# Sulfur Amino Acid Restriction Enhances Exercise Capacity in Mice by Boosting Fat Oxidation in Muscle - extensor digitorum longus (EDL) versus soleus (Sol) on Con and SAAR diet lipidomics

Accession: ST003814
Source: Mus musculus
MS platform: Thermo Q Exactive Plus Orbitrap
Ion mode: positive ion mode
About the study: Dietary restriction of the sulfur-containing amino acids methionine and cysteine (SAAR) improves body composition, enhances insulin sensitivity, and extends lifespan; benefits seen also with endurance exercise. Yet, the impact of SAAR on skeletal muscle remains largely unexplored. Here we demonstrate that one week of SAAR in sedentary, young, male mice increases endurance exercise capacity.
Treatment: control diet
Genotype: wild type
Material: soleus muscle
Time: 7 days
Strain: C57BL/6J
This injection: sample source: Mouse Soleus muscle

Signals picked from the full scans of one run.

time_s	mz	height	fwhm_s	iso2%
1117	545.507	5.9e5	8	-
1117	910.725	5.7e5	10	-
1117	727.563	5.6e5	7	-
1117	918.740	5.2e5	17	-
1117	259.241	4.8e5	10	-
1117	481.330	4.6e5	7	-
1117	395.366	4.5e5	7	-
1117	341.319	4.3e5	8	-
1117	555.513	4.2e5	11	-
1117	285.257	4.1e5	8	-
1117	521.362	3.8e5	6	-
1117	439.283	3.7e5	7	-
1117	617.455	3.7e5	8	-
1117	589.424	3.5e5	7	-
1117	463.429	3.2e5	7	-
1117	313.288	3.1e5	6	-
1117	427.283	3.1e5	7	-
1119	645.487	2.0e6	11	-
1119	920.825	1.5e6	33	-
1119	671.502	1.1e6	10	-
1119	813.403	9.9e5	7	-
1119	926.720	9.3e5	11	27
1119	936.742	7.9e5	11	-
1119	739.565	7.5e5	10	-
1119	263.127	7.0e5	10	-
1119	327.304	6.9e5	10	-
1119	763.602	6.7e5	10	-
1119	922.729	6.1e5	11	-
1119	251.127	6.0e5	11	-
1119	599.554	5.8e5	10	-
1119	387.252	5.7e5	10	-
1119	477.445	5.3e5	8	-
1119	905.713	5.1e5	10	-
1119	319.189	4.0e5	8	-
1119	667.661	3.7e5	198	-
1119	631.471	3.6e5	6	-
1119	409.382	3.5e5	7	-
1119	495.346	3.3e5	7	-
1119	637.668	3.3e5	40	-
1119	453.299	3.0e5	7	-
1120	834.718	6.0e5	14	-
1120	842.665	6.0e5	8	-
1120	986.875	3.1e5	28	-
1120	465.393	3.1e5	8	-
1121	611.456	1.6e6	7	-
1121	838.690	1.5e6	21	-
1121	884.768	6.0e5	15	-
1121	793.710	5.9e5	6	-
1121	643.484	4.5e5	20	-
1121	935.809	3.1e5	11	-
1123	706.742	5.4e5	68	-
1123	904.796	5.0e5	14	-
1123	633.653	4.7e5	20	-
1123	827.694	4.0e5	25	-
1123	777.718	3.6e5	98	-
1124	944.753	7.0e5	14	-
1124	769.631	7.0e5	11	-
1126	821.740	7.8e5	20	-
1126	720.758	6.9e5	42	-
1126	726.659	6.5e5	13	-
1126	836.733	3.9e5	26	-
1126	801.669	3.8e5	6	-
1127	801.726	2.7e6	99	-
1127	759.716	1.0e6	179	-
1127	550.591	8.2e5	10	-
1127	251.163	4.5e5	33	-
1127	491.409	3.8e5	10	-
1127	919.598	3.6e5	8	-
1127	865.552	3.6e5	13	-
1127	930.811	3.5e5	8	-
1127	707.746	3.4e5	54	-
1127	962.837	3.4e5	13	-
1127	902.721	3.3e5	7	-
1128	795.645	1.8e6	8	-
1128	418.258	1.6e6	31	-
1128	797.687	9.0e5	22	-
1128	852.706	8.8e5	11	-
1128	910.784	5.6e5	17	-
1128	418.221	4.2e5	31	-
1128	845.662	3.5e5	10	-
1128	904.759	3.5e5	13	-
1130	783.672	1.8e6	35	-
1130	650.680	8.3e5	25	-
1130	788.751	4.5e5	96	-
1130	638.655	3.0e5	103	-
1131	567.513	1.3e6	8	-
1131	556.508	1.1e6	8	-
1131	539.482	6.4e5	10	-
1131	592.508	6.1e5	15	-
1131	584.540	5.4e5	8	-
1131	699.603	5.0e5	81	-
1131	626.587	4.7e5	8	-
1131	721.761	3.9e5	33	-
1131	593.512	3.9e5	8	-
1131	377.214	3.9e5	22	-
1132	758.712	1.9e6	181	-
1132	936.800	6.2e5	18	-
1132	647.669	4.8e5	32	-
1132	974.873	4.7e5	61	-
1132	922.784	4.6e5	15	-
1132	948.800	4.2e5	17	-
1132	911.788	4.2e5	20	-
1132	946.740	4.1e5	7	-
1132	962.873	3.7e5	15	-
1132	526.316	3.5e5	193	-
1132	310.310	3.0e5	32	-
1134	821.661	2.9e6	10	-
1134	890.722	2.8e6	15	-
1134	920.753	2.6e6	13	-
1134	584.560	1.5e6	8	-
1134	929.714	1.2e6	8	26
1134	766.775	6.3e5	100	-
1134	734.774	6.0e5	47	-
1134	874.930	3.9e5	11	-
1134	930.774	3.5e5	8	-
1134	815.967	3.4e5	6	-
1134	870.735	3.2e5	6	-
1135	553.497	2.1e6	8	-
1135	784.676	9.8e5	31	-
1135	570.524	7.4e5	8	-
1135	858.753	6.7e5	14	-
1135	282.278	4.3e5	25	-
1135	871.677	4.0e5	14	-
1135	817.455	4.0e5	8	-
1135	914.722	3.9e5	14	-
1135	872.733	3.6e5	7	-
1137	810.754	1.8e6	10	17
1137	824.769	8.2e5	10	-
1137	776.713	5.8e5	109	-
1137	599.503	3.9e5	10	-
1137	809.662	3.6e5	7	-
1138	878.722	1.0e6	10	-
1138	922.840	4.8e5	42	-
1138	791.732	4.8e5	31	-
1138	868.785	3.1e5	14	-
1138	437.272	3.0e5	155	-
1139	946.769	2.1e6	11	-
1139	808.738	6.6e5	7	-
1139	718.616	6.0e5	204	-
1139	467.409	5.4e5	10	-
1139	897.692	5.0e5	14	-
1139	825.695	4.2e5	6	-
1141	924.800	3.2e6	15	-
1141	822.753	2.9e6	10	-
1141	847.676	2.2e6	8	17
1141	771.646	8.6e5	8	-
1141	846.732	8.2e5	10	-
1141	479.518	7.5e5	20	-
1141	838.748	5.3e5	8	-
1141	496.544	4.9e5	13	-
1141	963.819	4.6e5	15	-
1141	882.715	4.1e5	11	-
1141	577.518	3.4e5	15	-
1141	932.826	3.3e5	11	-
1141	949.804	3.2e5	14	-
1141	758.569	3.1e5	33	-
1141	843.499	3.1e5	8	-
1142	798.674	1.4e6	8	26
1142	904.737	6.4e5	14	-
1142	907.749	6.0e5	10	-
1142	550.555	5.3e5	10	-
1142	841.939	3.2e5	7	-
1142	913.767	3.0e5	10	-
1144	493.424	1.0e6	10	-
1144	533.528	3.3e5	7	-
1144	775.680	3.2e5	8	-
1144	568.565	3.1e5	6	-
1145	521.456	3.0e6	14	-
1145	940.738	1.8e6	8	-
1145	797.661	1.6e6	10	-
1145	549.487	7.1e5	13	-
1145	791.998	6.9e5	8	-
1145	492.404	6.8e5	70	-
1145	664.696	6.4e5	33	-
1145	635.524	5.5e5	7	-
1145	906.775	5.1e5	8	-
1145	626.607	3.5e5	7	-
1146	880.737	1.3e6	14	-
1146	834.754	9.6e5	10	-
1146	493.533	7.1e5	17	-
1146	575.503	7.0e5	14	-
1146	748.790	6.5e5	31	-
1146	510.560	5.3e5	10	-
1146	753.763	5.2e5	92	-
1146	666.599	5.0e5	47	-
1146	679.714	4.7e5	18	-
1146	908.732	3.7e5	10	-
1148	950.815	2.0e6	14	-
1148	873.691	1.8e6	8	15
1148	519.440	1.4e6	13	-
1148	864.764	1.2e6	13	-
1148	754.690	1.2e6	11	32
1148	495.440	8.1e5	15	-
1148	793.425	5.9e5	7	-
1148	571.471	5.0e5	18	-
1148	851.710	4.1e5	7	-
1148	941.828	3.9e5	8	-
1148	624.639	3.7e5	174	-
1148	691.014	3.6e5	130	-
1148	688.633	3.2e5	33	-
1148	869.558	3.1e5	8	-
1148	430.375	3.0e5	29	-
1149	922.768	1.8e6	13	18
1149	817.984	8.6e5	7	-
1149	946.805	4.9e5	10	-
1151	942.753	3.2e6	13	-
1151	823.677	2.3e6	10	18
1151	883.747	2.0e6	8	-
1151	966.752	1.7e6	10	-
1151	962.814	6.8e5	15	-
1151	762.805	6.3e5	26	-
1151	754.738	5.9e5	40	-
1151	745.700	5.5e5	186	-
1151	601.518	5.5e5	13	-
1151	576.506	4.6e5	11	-
1151	928.794	4.5e5	7	-
1151	749.793	4.0e5	32	-
1151	800.758	3.9e5	54	-
1151	761.695	3.2e5	75	-
1151	393.290	3.1e5	13	-
1152	865.552	2.7e6	11	-
1152	860.768	1.2e6	11	-
1152	819.472	1.2e6	10	-
1152	801.695	8.2e5	10	-
1152	932.787	7.3e5	10	-
1152	817.966	6.9e5	10	-
1152	823.735	4.4e5	10	-
1152	661.684	3.7e5	28	-
1152	718.644	3.6e5	197	-
1153	976.833	1.1e6	11	-
1153	899.709	9.9e5	8	-
1153	644.560	6.4e5	10	-
1153	730.653	4.3e5	219	-
1153	760.719	3.5e5	63	-
1155	978.847	2.3e6	10	-
1155	922.785	7.3e5	7	-
1155	597.487	6.4e5	15	-
1155	645.563	4.5e5	7	-
1155	763.807	4.3e5	17	-
1155	967.842	3.0e5	7	-
1156	827.710	1.1e6	11	-
1156	964.810	1.1e6	8	25
1156	898.764	1.0e6	10	-
1156	958.803	6.7e5	10	-
1156	545.455	5.4e5	10	-
1156	954.811	5.2e5	6	-
1156	988.833	4.0e5	8	-
1156	633.530	3.6e5	85	-
1156	912.764	3.2e5	7	-
1158	863.689	2.7e6	8	24
1158	992.768	2.7e6	10	-
1158	849.691	1.9e6	13	19
1158	909.764	1.7e6	11	-
1158	845.521	1.4e6	11	19
1158	760.691	6.6e5	47	-
1158	788.750	5.9e5	22	-
1158	843.968	5.8e5	8	-
1158	900.762	5.2e5	8	-
1158	972.822	5.1e5	20	-
1159	906.751	1.1e6	17	-
1159	828.713	1.1e6	8	-
1159	843.945	7.6e5	10	-
1159	968.823	6.0e5	11	-
1159	714.658	3.1e5	54	-
1160	852.798	2.1e6	10	23
1160	936.782	1.4e6	13	-
1160	932.770	1.3e6	11	-
1160	943.813	1.0e6	14	-
1160	942.810	9.1e5	21	-
1160	683.525	8.9e5	14	-
1160	495.440	8.8e5	10	-
1160	824.768	8.8e5	7	-
1160	571.471	7.3e5	10	-
1160	767.777	4.1e5	21	-
1160	786.600	3.7e5	8	-
1162	869.924	7.1e5	10	-
1162	684.528	6.5e5	10	-
1162	924.782	5.4e5	10	-
1162	776.822	3.9e5	28	-
1162	938.785	3.0e5	7	-
1163	875.708	2.0e6	10	-
1163	871.577	1.3e6	8	-
1163	853.727	1.2e6	11	32
1163	777.697	4.0e5	6	-
1163	577.518	3.7e5	15	-
1163	816.757	3.4e5	17	-
1163	625.587	3.4e5	13	-
1163	780.596	3.0e5	13	-
1165	523.471	1.9e6	8	-
1165	935.778	1.7e6	11	-
1165	795.439	6.3e5	7	-
1165	837.770	5.6e5	7	-
1165	908.788	3.8e5	6	-
1166	521.455	2.3e6	11	-
1166	866.782	8.4e5	8	-
1166	948.821	3.5e5	8	-
1166	794.013	3.5e5	6	-
1166	969.829	3.2e5	20	-
1166	797.689	3.0e5	20	-
1166	438.378	3.0e5	7	-
1167	819.992	1.0e6	10	-
1167	702.649	5.6e5	26	-
1167	930.811	5.0e5	6	-
1169	599.502	2.7e6	17	10
1169	825.690	1.2e6	10	-
1169	862.786	1.2e6	10	-
1169	821.492	1.1e6	11	-
1169	901.721	9.8e5	11	-
1169	879.743	9.7e5	8	-
1169	961.793	7.7e5	10	-
1169	934.804	5.9e5	10	-
1169	804.715	5.2e5	11	-
1170	978.847	2.4e6	10	-
1170	892.796	1.2e6	13	-
1170	782.721	9.9e5	13	-
1170	964.909	3.1e5	45	-
1170	777.718	3.0e5	25	-
1171	783.726	9.1e5	7	-
1171	895.916	7.5e5	10	-
1171	820.993	6.4e5	8	-
1171	910.781	5.4e5	13	-
1173	994.785	1.4e6	10	-
1173	577.509	4.7e5	15	-
1174	887.780	2.5e6	8	-
1174	908.770	1.2e6	17	-
1174	829.729	1.1e6	10	-
1174	991.848	4.6e5	8	-
1174	974.837	4.2e5	15	-
1174	946.839	3.6e5	7	-
1174	521.565	3.2e5	7	-
1176	911.780	2.5e6	11	14
1176	888.800	2.2e6	8	-
1176	845.972	1.8e6	10	-
1176	847.548	1.6e6	11	21
1176	851.707	1.6e6	11	23
1176	918.810	1.2e6	15	-
1176	846.964	1.1e6	8	-
1176	960.819	8.1e5	10	-
1176	956.826	6.8e5	6	-
1176	926.797	5.0e5	8	-
1176	263.236	4.5e5	11	-
1176	990.846	4.1e5	13	-
1176	947.841	3.9e5	7	-
1177	970.783	2.7e6	15	-
1177	311.257	3.0e5	7	-
1180	847.532	8.5e5	10	-
1180	996.799	7.6e5	11	-
1180	934.785	7.4e5	15	-
1180	637.623	3.9e5	6	-
1180	501.407	3.4e5	20	-
1180	603.524	3.2e5	7	-
1181	937.794	2.1e6	10	-
1181	877.721	1.7e6	11	-
1181	871.946	1.7e6	11	-
1181	944.827	1.5e6	10	-
1181	873.585	1.2e6	10	-
1181	914.817	1.2e6	8	-
1183	873.594	1.8e6	10	-
1183	910.783	1.2e6	15	-
1183	986.835	5.0e5	8	-
1183	672.591	4.9e5	10	-
1183	992.861	3.8e5	17	-
1183	337.273	3.0e5	10	-
1184	855.742	1.8e6	11	-
1184	971.843	5.9e5	20	-
1184	849.671	3.1e5	7	-
1185	880.831	2.4e6	10	24
1185	852.802	7.6e5	8	-
1185	952.814	4.4e5	10	-
1187	599.502	2.9e6	13	-
1187	903.738	1.3e6	11	-
1187	523.471	1.3e6	13	-
1187	963.811	1.1e6	11	-
1187	977.826	3.4e5	11	-
1188	897.926	1.2e6	10	-
1188	970.840	7.7e5	21	-
1188	864.781	5.4e5	8	-
1188	900.641	5.3e5	11	-
1190	881.756	1.5e6	10	-
1190	864.801	8.7e5	8	-
1190	822.000	7.3e5	10	-
1190	894.813	6.7e5	7	-
1190	805.725	5.4e5	10	-
1191	827.707	7.5e5	8	-
1191	823.502	6.8e5	6	-
1191	993.866	3.5e5	4	-
1192	972.799	1.5e6	17	-
1192	831.743	7.4e5	13	-
1192	959.844	4.6e5	7	-
1194	551.503	2.5e6	15	9
1194	578.521	1.8e6	17	-
1194	847.977	1.6e6	10	-
1194	962.836	7.2e5	8	-
1194	754.738	4.6e5	17	-
1194	666.599	4.3e5	8	-
1194	770.760	4.3e5	15	-
1194	818.734	4.1e5	10	-
1194	976.852	3.8e5	10	-
1194	948.851	3.4e5	14	-
1195	849.556	1.7e6	10	17
